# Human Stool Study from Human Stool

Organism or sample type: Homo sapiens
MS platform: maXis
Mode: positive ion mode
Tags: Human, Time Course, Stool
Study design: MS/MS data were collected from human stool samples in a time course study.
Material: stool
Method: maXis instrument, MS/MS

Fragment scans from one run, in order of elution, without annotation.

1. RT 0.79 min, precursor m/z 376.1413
120.0816:7 136.0818:6 137.0542:6 150.0562:9 152.0739:6 157.0583:6 184.1060:7 199.1195:6 286.1078:8 344.1051:6 358.1340:10 374.1390:9 374.1650:7 376.1382:100

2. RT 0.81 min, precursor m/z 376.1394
137.0650:6 150.0536:14 157.0603:7 166.0846:6 181.1044:6 183.0867:6 196.1024:6 209.0662:6 222.0761:6 245.1098:7 264.0983:6 270.1358:6 304.1183:8 376.1383:100

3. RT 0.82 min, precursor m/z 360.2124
119.0470:21 129.1008:29 130.0550:23 133.0618:21 148.0594:41 156.0723:22 174.0888:21 179.0338:24 185.1620:100 189.0338:24 192.0952:33 199.1783:33 200.0905:36 218.1146:21

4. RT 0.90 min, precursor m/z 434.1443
109.9694:11 150.0532:77 151.0588:14 188.0728:11 213.0889:12 230.0435:10 231.1655:17 256.0622:10 257.0718:10 268.1026:16 286.1070:27 304.1176:43 305.1186:11 434.1449:100

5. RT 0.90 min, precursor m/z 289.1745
101.0615:18 107.0911:22 121.0627:21 132.0783:18 143.1156:31 160.0825:18 162.0494:17 163.0316:21 166.0844:29 172.0815:18 214.0851:16 225.0676:17 244.0947:23 289.1747:100

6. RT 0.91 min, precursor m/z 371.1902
108.0745:14 120.0843:18 146.0930:27 192.0660:14 196.1030:15 200.1055:18 223.1076:14 224.0946:17 231.1116:15 240.1106:15 253.1187:25 337.1155:16 369.1559:15 371.1904:100

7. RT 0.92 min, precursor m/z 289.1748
100.0769:21 101.0580:25 108.0807:26 120.0833:23 143.1165:47 162.0883:22 163.0417:23 172.0731:38 175.0786:21 178.0882:21 187.0083:23 189.1222:24 202.0831:23 289.1764:100

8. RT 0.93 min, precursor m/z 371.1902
110.0683:16 129.0998:13 130.0825:26 146.0923:16 147.0747:17 196.0743:17 197.1271:16 205.1030:13 241.1174:17 250.1159:22 279.1624:13 313.1385:13 354.1612:13 371.1872:100

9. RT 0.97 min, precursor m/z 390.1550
120.0784:14 130.0481:14 150.0551:75 151.0661:15 164.0687:18 208.0998:15 212.1000:18 225.0510:14 230.1369:15 232.1196:17 304.1188:21 327.1606:16 373.2018:14 390.1583:100

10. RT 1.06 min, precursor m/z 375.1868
130.0529:19 156.0994:18 176.1033:17 188.0666:30 202.1064:20 232.1263:21 239.1471:17 240.1026:18 253.0978:18 257.1554:16 333.1471:18 373.1618:18 373.1945:21 375.1837:100

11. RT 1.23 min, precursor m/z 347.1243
136.0767:45 156.0698:27 163.0359:41 167.0818:100 177.0571:25 192.0564:27 216.0686:27 246.1096:37 256.0886:57 273.1253:31 284.1294:28 285.1342:61 332.1578:26 345.1705:33

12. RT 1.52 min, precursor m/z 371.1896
136.0771:18 176.0390:16 194.1121:21 208.0944:20 227.1381:27 228.1308:18 243.1722:16 245.1332:18 266.1307:18 285.1580:17 311.1740:23 353.1829:27 369.1873:18 371.1891:100

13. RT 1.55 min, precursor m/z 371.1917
107.0503:12 120.0783:17 129.0997:18 144.0783:25 144.1068:16 154.0596:12 161.0578:17 163.0950:12 199.1730:15 263.9056:14 307.9604:13 324.1562:12 369.1478:19 371.1908:100

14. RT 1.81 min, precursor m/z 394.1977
120.0802:100 130.0842:14 136.0755:14 182.0810:14 185.0872:11 187.8301:10 207.1063:11 233.1639:13 276.1406:11 311.1706:12 316.1220:10 327.1667:14 329.1773:15 371.1929:10

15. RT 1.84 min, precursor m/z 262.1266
110.0675:19 120.0797:100 131.1116:16 136.0840:16 137.0636:12 144.1000:49 146.0603:22 156.1012:44 182.0858:12 189.0719:12 204.0618:18 216.0683:15 228.1160:13 260.1018:12

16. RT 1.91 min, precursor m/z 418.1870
95.0580:14 97.0803:16 130.0546:18 164.0683:55 165.0756:15 216.1191:22 226.0940:18 318.1310:54 319.1402:17 341.1916:14 355.1958:25 357.1624:19 375.2301:17 418.1849:100

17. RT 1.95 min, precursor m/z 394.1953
120.0811:100 125.0546:19 136.0738:49 152.1094:19 219.1070:20 219.1510:33 231.1117:17 277.1177:21 309.1531:17 311.1644:37 327.1578:33 331.0823:18 332.8170:21 347.1837:37

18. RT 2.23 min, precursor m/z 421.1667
120.0789:11 164.0721:12 173.1272:23 207.1195:11 286.1321:13 313.2129:11 337.1860:12 339.2050:16 361.1473:21 389.1751:12 403.1493:26 418.1910:25 419.1862:17 421.1665:100

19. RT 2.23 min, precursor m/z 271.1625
96.0430:26 96.0858:31 108.0800:31 120.0870:32 129.0997:34 136.0744:29 141.0048:28 157.0992:32 169.0753:27 196.0956:27 227.1140:27 237.1010:30 254.1643:25 271.1647:100

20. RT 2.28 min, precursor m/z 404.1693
120.0813:20 129.1004:11 147.0984:12 149.0611:12 150.0557:30 179.0132:13 204.0690:14 216.0602:12 237.0764:13 247.0590:12 286.1039:15 304.1185:22 383.2284:14 404.1688:100

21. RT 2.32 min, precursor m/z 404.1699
120.0809:46 129.1007:35 150.0556:24 160.0954:44 189.0550:28 225.0669:37 243.1316:25 250.1041:27 252.1217:29 285.1307:28 288.1476:26 304.1157:34 360.2560:25 404.1712:100

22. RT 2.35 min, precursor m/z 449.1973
129.1019:16 133.0669:13 161.0677:14 201.0824:12 209.0891:13 213.0741:12 245.0984:22 256.0945:13 283.1238:12 305.1217:13 388.1207:12 410.1509:12 447.1739:29 449.1977:100

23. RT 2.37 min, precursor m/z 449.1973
159.0760:10 182.0809:10 187.1057:9 201.1395:10 213.0710:34 217.0948:10 227.0769:10 253.1921:10 286.1117:13 324.1307:9 405.1662:12 429.1972:10 447.1678:27 449.1942:100

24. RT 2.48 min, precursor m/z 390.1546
110.0779:15 120.0790:20 127.0869:13 134.0548:15 144.1004:14 150.0553:14 174.0816:14 180.0754:15 268.0984:17 286.1114:15 304.1199:19 305.1139:25 372.1852:15 390.1544:100

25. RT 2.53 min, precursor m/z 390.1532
120.0793:20 133.0543:20 136.0720:19 139.0340:22 163.0361:34 171.1153:18 212.1016:29 230.1097:19 272.0950:19 286.1001:35 304.1189:30 305.1194:19 360.1006:19 390.1519:100

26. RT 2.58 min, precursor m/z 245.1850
129.0756:11 142.0637:14 148.0781:10 164.1171:9 169.0706:9 170.0590:39 172.0750:12 187.0967:9 197.0698:100 198.0749:21 198.1050:9 199.0906:11 215.0811:63 216.0837:22

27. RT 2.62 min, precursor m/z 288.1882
120.0764:21 129.1014:100 137.0748:19 143.1159:24 145.0610:18 147.0983:18 160.0752:21 166.0841:18 186.0508:17 188.0950:16 190.0900:19 206.1544:18 213.1161:16 228.0935:15

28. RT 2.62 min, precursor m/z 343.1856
101.0597:30 110.0705:35 111.0533:25 157.0650:37 183.1110:32 186.1314:33 197.1243:26 200.1397:26 215.0968:27 225.0949:27 238.1289:24 257.0941:26 265.0500:27 343.1847:100

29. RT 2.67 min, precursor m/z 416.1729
110.0606:44 136.0721:82 138.0565:31 159.0931:43 161.0870:30 164.0717:54 166.0821:37 201.1210:36 252.1137:31 267.1021:32 269.1320:35 330.1326:39 399.1523:34 416.1678:100

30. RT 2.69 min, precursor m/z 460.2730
114.0645:27 120.0784:31 129.1032:93 136.0746:28 147.0815:29 157.1356:39 159.1125:100 164.0635:29 185.1253:39 187.1069:59 187.1425:33 223.0879:28 261.0715:29 270.0818:30

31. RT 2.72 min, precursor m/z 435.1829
120.0821:19 137.0542:15 156.1031:17 165.0504:16 195.0758:15 207.0755:19 220.1415:17 223.0693:22 252.1339:20 264.1163:17 327.1389:17 347.0663:17 433.2007:18 435.1819:100

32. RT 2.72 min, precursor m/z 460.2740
136.0753:69 157.1374:27 159.1118:100 168.0672:24 187.1087:74 215.1372:23 255.1660:30 261.1410:29 277.1096:23 283.1675:25 296.1620:26 300.1912:26 371.1008:26 399.1250:23

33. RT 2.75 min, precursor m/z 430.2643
116.0704:10 136.0782:10 143.1167:100 144.1198:14 171.0765:10 171.1109:56 185.1599:16 215.1400:11 228.1334:39 234.0777:13 250.1122:11 313.2144:17 386.1881:10 411.1741:11

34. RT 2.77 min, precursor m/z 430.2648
143.1173:100 144.1188:17 157.1304:18 171.1127:76 172.1117:18 185.1641:15 189.1180:19 203.1354:19 215.1397:18 228.1339:45 242.1551:18 292.0871:18 313.2217:20 414.1432:15

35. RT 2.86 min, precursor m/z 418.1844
110.0697:26 156.0736:14 157.1320:18 158.0934:23 160.0789:15 164.0700:55 166.0904:14 193.1066:17 196.0706:16 223.0884:16 231.1066:19 318.1354:17 399.2084:14 418.1823:100

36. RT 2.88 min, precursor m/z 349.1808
122.0554:7 130.0658:7 172.0754:7 182.0838:8 186.0951:6 207.1146:7 211.0900:8 222.0755:6 231.1058:7 261.1659:7 272.0841:8 283.1051:6 302.1107:6 349.1810:100

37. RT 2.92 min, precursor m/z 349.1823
136.0739:19 152.0677:16 182.0823:15 194.0865:14 202.0816:17 225.0923:14 231.1131:23 243.1203:17 253.1232:15 301.1124:16 303.1393:15 311.1272:15 347.1684:20 349.1845:100

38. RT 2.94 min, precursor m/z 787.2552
116.0676:11 205.1146:10 289.1349:16 396.2654:11 446.2220:11 479.2059:10 487.2335:11 577.2632:27 615.3124:16 639.2219:15 657.2274:100 658.2275:38 728.3425:11 787.2599:52

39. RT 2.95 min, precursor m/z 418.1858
115.0466:11 116.0703:10 164.0687:11 169.0587:11 178.0852:42 180.0676:12 187.0673:12 193.1048:11 207.1268:18 215.0750:11 283.0546:12 318.1336:14 332.1465:29 418.1842:100

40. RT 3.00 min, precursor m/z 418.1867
110.0719:12 120.0808:14 129.1026:18 138.0661:12 159.0731:12 164.0677:12 178.0854:20 193.1095:12 269.0894:12 277.1530:14 318.1318:32 319.1348:13 416.1746:18 418.1853:100

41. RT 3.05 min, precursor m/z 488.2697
132.1011:27 143.1179:100 163.0373:36 171.1098:32 187.0710:25 201.0903:26 201.1232:23 215.1359:34 231.1112:22 243.1402:42 258.1010:23 258.1361:28 300.1599:25 329.1774:22

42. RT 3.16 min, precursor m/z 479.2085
120.0788:22 128.0676:25 136.0750:31 146.0623:22 159.0919:26 180.0993:20 219.1468:35 247.1353:24 279.1336:29 281.1208:21 285.0997:28 331.1392:21 405.1764:34 479.2090:100

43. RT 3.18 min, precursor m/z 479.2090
120.0827:14 121.0649:12 136.0750:15 159.0873:12 201.1211:15 224.0667:11 234.1232:11 302.1183:11 311.1768:14 317.2256:13 331.1403:25 405.1716:18 461.1925:16 479.2063:100

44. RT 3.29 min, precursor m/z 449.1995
120.0800:8 132.0803:7 175.1127:9 193.0961:7 195.0813:7 213.0734:17 238.1144:9 245.0963:7 245.1278:7 304.1429:8 322.1279:8 333.1458:7 447.1860:8 449.1980:100

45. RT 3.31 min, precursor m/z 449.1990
114.1035:21 120.0792:36 129.1011:20 130.0591:11 136.0738:29 150.0574:17 164.1137:12 243.0791:15 243.1245:11 252.1199:11 314.1347:15 446.1807:15 447.1899:11 449.1972:100

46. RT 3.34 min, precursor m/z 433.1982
120.0798:61 125.0247:39 132.0782:37 157.1296:50 159.0925:75 167.0945:39 176.0662:37 215.1387:47 236.0897:37 239.0709:42 246.1123:37 257.0797:48 278.1034:91 433.1957:100

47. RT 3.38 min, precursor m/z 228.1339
127.0543:4 153.0579:3 154.0642:38 155.0644:12 180.0695:4 181.0755:100 182.0766:14 199.0860:58 200.0890:10 209.0707:6

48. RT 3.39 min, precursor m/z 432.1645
120.0804:37 123.0943:24 130.0651:23 132.1035:29 137.0595:26 159.0849:31 166.0853:32 183.1117:29 210.0760:26 229.1175:26 254.0867:23 265.1272:28 332.1109:31 432.1668:100

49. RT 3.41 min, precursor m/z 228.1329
106.0649:4 107.0828:4 110.0715:4 127.0546:7 145.0653:4 153.0602:4 154.0641:50 155.0641:7 180.0630:5 181.0764:100 182.0780:22 199.0859:56 200.0891:10 209.0726:6

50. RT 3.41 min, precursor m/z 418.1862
129.1037:14 150.0540:45 164.0724:16 175.0877:15 198.0713:15 235.1375:14 268.0960:15 274.1063:17 286.1027:17 305.1543:14 318.1353:19 356.1050:15 363.1601:24 418.1853:100

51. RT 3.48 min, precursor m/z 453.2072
110.0714:36 129.1021:24 136.0735:31 150.0531:53 159.1098:30 182.0372:25 229.1509:28 267.1075:24 268.1297:24 271.1096:24 390.1516:26 408.1733:25 451.2059:24 453.2095:100

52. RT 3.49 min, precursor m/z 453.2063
120.0799:7 130.0663:10 136.0779:8 150.0538:17 152.0679:8 174.0564:8 202.1258:7 249.1021:7 281.1271:16 289.1162:8 393.2059:55 395.2075:8 451.2130:100 453.2112:28

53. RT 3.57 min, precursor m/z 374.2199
102.0532:35 137.0703:57 146.0634:35 155.0818:58 159.0874:28 170.1159:30 180.1017:26 188.0716:28 197.1277:100 205.0946:29 215.1400:56 243.1343:32 268.1660:85 326.1342:27

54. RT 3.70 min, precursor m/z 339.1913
120.0820:7 126.0900:7 136.0751:24 137.0580:6 150.0920:6 151.0737:11 163.0869:7 164.0718:10 179.0789:5 181.0982:19 196.0960:100 197.0827:30 202.0873:5 221.1261:5

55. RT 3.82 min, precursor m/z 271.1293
91.0529:24 105.0671:26 145.0166:69 161.0637:32 163.0286:34 164.9987:100 183.0765:25 189.0416:64 205.0864:32 207.0521:70 227.0994:41 233.0692:98 249.1163:49 271.1317:65

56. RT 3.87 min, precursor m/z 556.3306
136.0752:23 139.0363:21 173.1264:24 185.1658:28 213.1243:18 213.1586:45 215.1389:100 216.1403:30 227.1082:19 229.1557:20 231.0975:79 249.1650:19 289.1347:21 345.1865:20

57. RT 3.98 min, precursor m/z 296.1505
145.0691:80 149.0698:79 160.0739:96 163.0293:78 164.0702:75 168.1006:74 181.0971:73 184.0812:74 208.0548:75 221.1403:69 233.0752:75 235.0759:100 237.1039:77 279.1395:70

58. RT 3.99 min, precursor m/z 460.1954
119.0487:8 137.0589:22 180.1008:19 192.0654:10 206.0803:28 224.0902:11 280.1534:14 292.1158:15 305.1502:8 306.1320:53 307.1318:14 324.1424:21 458.2317:8 460.1944:100

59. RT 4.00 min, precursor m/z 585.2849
120.0797:15 136.0730:13 147.0766:22 155.0659:27 159.0898:16 202.0893:13 252.1084:14 329.1350:13 332.1488:19 355.1059:13 357.2104:13 582.2211:13 583.2923:95 585.2858:100

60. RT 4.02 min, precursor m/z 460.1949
101.0592:12 119.0474:11 120.0799:14 137.0595:39 148.0747:11 151.0628:14 178.0853:11 180.1001:26 206.0808:22 292.1144:14 306.1333:64 324.1409:26 360.1377:15 460.1947:100
